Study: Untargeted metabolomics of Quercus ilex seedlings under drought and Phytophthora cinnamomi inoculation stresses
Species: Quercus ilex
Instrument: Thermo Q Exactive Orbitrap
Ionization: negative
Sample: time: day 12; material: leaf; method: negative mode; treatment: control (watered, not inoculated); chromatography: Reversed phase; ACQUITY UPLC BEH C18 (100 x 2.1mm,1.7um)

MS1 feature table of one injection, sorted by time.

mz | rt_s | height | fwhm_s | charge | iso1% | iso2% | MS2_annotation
699.3803 | 631 | 5.8e6 | 5 | 1 | 31 | - |
325.1842 | 635 | 7.0e7 | 16 | 1 | 19 | 4 | C18H29O3S-
311.1685 | 635 | 1.4e7 | 7 | 1 | 19 | 5 | C17H27O3S-
113.9887 | 635 | 8.6e6 | 12 | - | - | - |
393.1715 | 635 | 7.0e6 | 17 | 1 | 22 | 4 | C19H30NaO5S-
540.3303 | 636 | 5.4e6 | 2 | 1 | 29 | - |
455.3528 | 638 | 1.2e7 | 3 | 1 | 35 | - |
523.3400 | 638 | 5.6e6 | 2 | - | - | - | C31H48NaO5-
130.9440 | 640 | 1.7e7 | 12 | 1 | 1 | - |
353.2001 | 641 | 9.4e6 | 4 | 1 | 18 | - |
100.9335 | 642 | 3.0e7 | 14 | - | - | - |
113.9887 | 649 | 8.6e6 | 15 | - | - | - |
130.9440 | 654 | 1.7e7 | 5 | - | - | - |
130.9440 | 658 | 1.6e7 | 3 | - | - | - |
100.9335 | 659 | 2.9e7 | 7 | - | - | - |
130.9440 | 661 | 1.6e7 | 13 | - | - | - |
113.9888 | 663 | 7.3e6 | 72 | - | - | - |
481.2571 | 665 | 9.7e6 | 4 | 1 | 26 | 5 | LPG 16:1, C22H43O9P [M-H]-
377.2726 | 666 | 7.3e6 | 5 | 1 | 21 | 3 |
100.9335 | 667 | 2.7e7 | 14 | - | - | - |
293.1793 | 668 | 1.4e7 | 5 | 1 | 16 | 4 | C14H29O4S-
481.2572 | 680 | 7.9e6 | 5 | 1 | 24 | 4 | LPG 16:1, C22H43O9P [M-H]-
100.9335 | 687 | 2.4e7 | 8 | - | - | - |
452.9227 | 688 | 8.1e6 | 143 | - | - | - |
316.9477 | 693 | 2.0e7 | 170 | - | - | - |
520.9097 | 693 | 5.5e6 | 142 | - | - | - |
130.9440 | 694 | 1.3e7 | 4 | - | - | - |
96.9695 | 706 | 2.3e7 | 7 | - | - | - |
130.9441 | 706 | 1.2e7 | 16 | - | - | - |
96.9696 | 708 | 2.2e7 | 5 | - | - | - |
446.9057 | 710 | 5.6e6 | 148 | - | - | - |
509.2880 | 719 | 5.5e6 | 6 | 1 | 26 | 5 |
158.9784 | 721 | 6.3e6 | 29 | - | - | - |
130.9440 | 730 | 1.3e7 | 10 | 1 | 1 | 1 |
384.9352 | 731 | 1.1e7 | 187 | - | - | - |
96.9695 | 732 | 2.7e7 | 25 | - | - | - |
158.9784 | 732 | 7.0e6 | 10 | - | - | - |
130.9440 | 736 | 1.1e7 | 6 | - | - | - |
113.9887 | 742 | 6.8e6 | 13 | - | - | - |
96.9695 | 759 | 3.3e7 | 26 | - | - | - |
254.9263 | 762 | 9.8e6 | 116 | - | - | - |
232.9443 | 763 | 7.5e6 | 121 | - | - | - |
180.9730 | 764 | 2.1e7 | 208 | - | - | - |
100.9335 | 765 | 1.6e7 | 32 | - | - | - |
113.9887 | 765 | 8.0e6 | 23 | - | - | - |
158.9784 | 767 | 9.2e6 | 52 | 1 | 14 | - |
96.9696 | 768 | 3.2e7 | 3 | - | - | - |
322.9136 | 770 | 7.7e6 | 116 | - | - | - |
164.9569 | 776 | 1.9e7 | 120 | - | - | - |
113.9887 | 781 | 7.9e6 | 21 | - | - | - |
110.9757 | 781 | 6.0e6 | 19 | - | - | - |
378.9181 | 782 | 8.3e6 | 151 | - | - | - |
310.9308 | 784 | 9.6e6 | 153 | - | - | - |
242.9433 | 786 | 1.6e7 | 126 | 1 | 5 | 2 |
174.9560 | 786 | 4.7e7 | 20 | 1 | 4 | 1 |
248.9093 | 786 | 6.0e6 | 21 | - | - | - |
110.9757 | 787 | 7.0e6 | 6 | - | - | - |
192.9933 | 790 | 7.4e6 | 8 | 1 | 6 | - |
113.9887 | 792 | 1.0e7 | 5 | - | - | - |
78.9590 | 793 | 5.7e6 | 3 | - | - | - |
112.9855 | 794 | 9.5e8 | 7 | - | - | - |
226.9274 | 795 | 7.5e6 | 16 | - | - | - |
197.9630 | 795 | 7.4e6 | 7 | 1 | 3 | - |
212.9107 | 798 | 8.1e6 | 6 | - | - | - |
170.8331 | 798 | 3.1e7 | 3 | - | - | - |
168.8361 | 798 | 2.0e7 | 3 | - | - | - |
172.8298 | 798 | 1.5e7 | 3 | 1 | 13 | 38 |
153.8684 | 798 | 8.3e6 | 2 | - | - | - |
136.8914 | 798 | 6.6e6 | 4 | - | - | - |
226.9784 | 799 | 2.1e8 | 5 | 1 | 4 | 1 | C4HF6O4-
110.9757 | 799 | 1.9e8 | 4 | 1 | 1 | 13 |
197.8078 | 799 | 7.4e7 | 3 | - | - | - |
78.9589 | 799 | 1.2e7 | 9 | - | - | - |
125.0007 | 799 | 6.7e6 | 6 | - | - | - |
154.9281 | 799 | 6.3e6 | 4 | - | - | - |
230.9343 | 799 | 5.5e6 | 4 | - | - | - |
112.9855 | 800 | 2.6e9 | 6 | 1 | 2 | - |
96.9695 | 800 | 9.5e7 | 8 | - | - | - |
210.9623 | 800 | 2.4e7 | 4 | 1 | 2 | - |
134.8945 | 800 | 1.8e7 | 3 | - | - | - |
116.9284 | 802 | 1.7e7 | 78 | - | - | - |
78.9590 | 803 | 1.4e7 | 3 | - | - | - |
96.9695 | 805 | 1.5e8 | 18 | 1 | 0 | 1 |
221.9467 | 807 | 6.1e6 | 16 | 1 | 5 | - |
247.8577 | 808 | 5.5e6 | 39 | 1 | 3 | 2 |
78.9590 | 811 | 1.3e7 | 3 | - | - | - |
96.9602 | 812 | 6.6e6 | 6 | - | - | - |
78.9590 | 814 | 1.3e7 | 21 | - | - | - |
96.9695 | 820 | 1.3e8 | 6 | - | - | - |
96.9695 | 824 | 1.3e8 | 3 | - | - | - |
96.9601 | 832 | 1.5e7 | 49 | - | - | - |
96.9695 | 835 | 1.1e8 | 7 | - | - | - |
78.9590 | 842 | 1.0e7 | 7 | - | - | - |
78.9590 | 847 | 1.0e7 | 5 | - | - | - |
91.0036 | 852 | 5.9e6 | 25 | - | - | - |
96.9695 | 862 | 9.9e7 | 11 | - | - | - |
78.9590 | 868 | 8.3e6 | 3 | - | - | - |
113.9887 | 870 | 5.6e6 | 19 | - | - | - |
96.9695 | 873 | 9.0e7 | 11 | - | - | - |
78.9590 | 878 | 7.4e6 | 4 | - | - | - |
96.9695 | 881 | 9.0e7 | 7 | - | - | - |
96.9601 | 889 | 6.3e6 | 3 | - | - | - |
113.9887 | 889 | 5.6e6 | 9 | - | - | - |
116.9284 | 896 | 1.4e7 | 6 | - | - | - |
